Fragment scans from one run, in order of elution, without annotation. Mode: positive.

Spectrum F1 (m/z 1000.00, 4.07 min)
s above 20% of base peak	70.0653, 72.0809, 72.9372, 98.0600, 98.9842, 113.9637, 121.0648, 147.0917
m 5-20%	91.0542, 93.0699

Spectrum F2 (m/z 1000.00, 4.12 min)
s above 20% of base peak	70.0653, 72.0809, 98.9842, 113.9637, 121.0648, 147.0917
m 5-20%	72.9372, 91.0542, 93.0699, 103.0542

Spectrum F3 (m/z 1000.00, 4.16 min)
s above 20% of base peak	70.0654, 93.0700, 121.0649, 147.0918
m 5-20%	72.0810, 72.9373, 91.0544, 98.9843, 103.0544, 113.9638

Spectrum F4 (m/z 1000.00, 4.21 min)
s above 20% of base peak	70.0653, 93.0700, 121.0648, 147.0918
m 5-20%	72.0809, 72.9373, 91.0543, 98.9843, 103.0543, 113.9637

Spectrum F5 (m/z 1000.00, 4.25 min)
s above 20% of base peak	70.0654, 86.0965, 98.9843, 113.9638, 121.0649, 147.0918
m 5-20%	72.9373, 91.0543, 93.0700, 103.0543

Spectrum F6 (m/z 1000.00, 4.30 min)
s above 20% of base peak	70.0654, 72.0810, 72.9373, 86.0966, 98.9843, 113.9639, 121.0649, 130.0652, 147.0918
m 5-20%	93.0700

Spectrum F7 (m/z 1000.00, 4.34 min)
s above 20% of base peak	70.0655, 72.0811, 72.9374, 86.0967, 87.0043, 98.0603, 98.9845, 113.9640, 121.0651, 130.0654

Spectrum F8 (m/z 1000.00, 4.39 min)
s above 20% of base peak	70.0654, 72.0810, 72.9373, 86.0965, 87.0041, 98.9843, 113.9638, 121.0649, 130.0652, 195.0919

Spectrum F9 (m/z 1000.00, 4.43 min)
s above 20% of base peak	70.0655, 72.0811, 72.9375, 86.0967, 87.0043, 90.9480, 98.9845, 113.9641, 130.0654, 195.0922

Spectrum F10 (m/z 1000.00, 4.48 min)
s above 20% of base peak	70.0657, 72.0813, 72.9377, 84.0813, 86.0969, 87.0046, 90.9482, 98.0606, 98.9848, 113.9644

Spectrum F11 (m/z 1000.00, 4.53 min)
s above 20% of base peak	70.0653, 72.0809, 72.9372, 84.0808, 86.0964, 87.0040, 90.9477, 98.0600, 98.9842, 113.9637

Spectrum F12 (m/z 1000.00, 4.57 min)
s above 20% of base peak	70.0658, 72.0813, 72.9377, 84.0813, 86.0970, 87.0046, 90.9483, 98.0606, 98.9848, 113.9644

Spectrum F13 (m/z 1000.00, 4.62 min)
s above 20% of base peak	70.0658, 72.0814, 72.9377, 84.0813, 86.0970, 87.0046, 90.9483, 98.0607, 98.9848, 113.9644

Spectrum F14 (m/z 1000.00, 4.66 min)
s above 20% of base peak	70.0658, 72.0814, 72.9377, 84.0813, 86.0970, 87.0046, 98.0607, 98.9849, 113.9645, 121.0655

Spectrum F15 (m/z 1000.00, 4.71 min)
s above 20% of base peak	53.0029, 70.0658, 72.0814, 72.9377, 86.0970, 87.0046, 90.9483, 98.0607, 98.9848, 113.9644

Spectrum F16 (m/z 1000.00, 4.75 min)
s above 20% of base peak	70.0653, 72.0809, 72.9372, 84.0808, 86.0964, 87.0041, 90.9477, 98.0601, 98.9842, 113.9637

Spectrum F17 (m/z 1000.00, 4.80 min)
s above 20% of base peak	70.0658, 72.0814, 72.9377, 84.0814, 87.0047, 90.9483, 98.0608, 98.9849, 113.9645, 181.0772

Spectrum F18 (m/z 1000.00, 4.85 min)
s above 20% of base peak	70.0658, 72.9378, 84.0814, 87.0047, 90.9483, 91.0548, 98.0608, 98.9849, 113.9645, 181.0773

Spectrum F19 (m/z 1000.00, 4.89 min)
s above 20% of base peak	70.0658, 72.0814, 72.9377, 87.0046, 91.0549, 98.0607, 98.9849, 113.9645, 164.0716, 181.0772

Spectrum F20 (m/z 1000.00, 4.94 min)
s above 20% of base peak	70.0658, 72.9377, 84.0813, 87.0046, 90.9483, 91.0548, 98.9849, 113.9645, 164.0716, 181.0770

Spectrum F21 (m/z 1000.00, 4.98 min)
s above 20% of base peak	70.0657, 72.9376, 86.0969, 87.0045, 91.0547, 98.9847, 113.9643, 120.0813, 164.0714
m 5-20%	84.0813

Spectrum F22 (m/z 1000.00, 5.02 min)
s above 20% of base peak	70.0657, 86.0969, 91.0548, 98.9848, 211.1453
m 5-20%	113.9643, 114.0920, 154.0744, 169.0769, 181.0770

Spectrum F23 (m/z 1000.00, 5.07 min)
s above 20% of base peak	70.0658, 86.0970, 211.1455
m 5-20%	91.0549, 98.9848, 114.0921, 138.1286, 154.0746, 169.0771, 183.1503

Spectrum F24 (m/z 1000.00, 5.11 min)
s above 20% of base peak	70.0657, 86.0969, 211.1453
m 5-20%	91.0547, 98.9847, 114.0920, 138.1284, 154.0745, 169.0769, 183.1501

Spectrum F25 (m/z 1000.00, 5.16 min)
s above 20% of base peak	70.0657, 86.0969, 211.1453
m 5-20%	91.0547, 98.0606, 114.0920, 138.1285, 154.0745, 169.0768, 183.1502

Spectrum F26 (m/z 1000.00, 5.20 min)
s above 20% of base peak	70.0653, 86.0964, 98.0600, 211.1439
m 5-20%	98.9841, 114.0913, 138.1276, 154.0735, 155.1541, 183.1490

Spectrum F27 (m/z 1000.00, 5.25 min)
s above 20% of base peak	70.0653, 86.0965, 98.0601, 138.1278, 211.1442
m 5-20%	69.0701, 114.0914, 154.0737, 155.1542, 183.1492

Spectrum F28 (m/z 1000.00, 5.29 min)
s above 20% of base peak	70.0654, 86.0965, 98.0602, 138.1279, 211.1444
m 5-20%	69.0701, 114.0915, 154.0738, 155.1543, 183.1494

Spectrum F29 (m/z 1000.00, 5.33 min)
s above 20% of base peak	70.0653, 86.0965, 98.0601, 211.1441
m 5-20%	114.0914, 138.1277, 154.0736, 155.1542, 183.1492
w below 5%	72.0445

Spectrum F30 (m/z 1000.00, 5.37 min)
s above 20% of base peak	70.0654, 86.0965, 211.1443
m 5-20%	72.0446, 98.0602, 114.0914, 138.1278, 154.0737, 183.1492

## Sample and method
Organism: Actinokineospora sp. EG49
MS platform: Q Exactive
Run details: strain: EG49; method: Q Exactive
Project: Actinokineospora EG49 elicitation
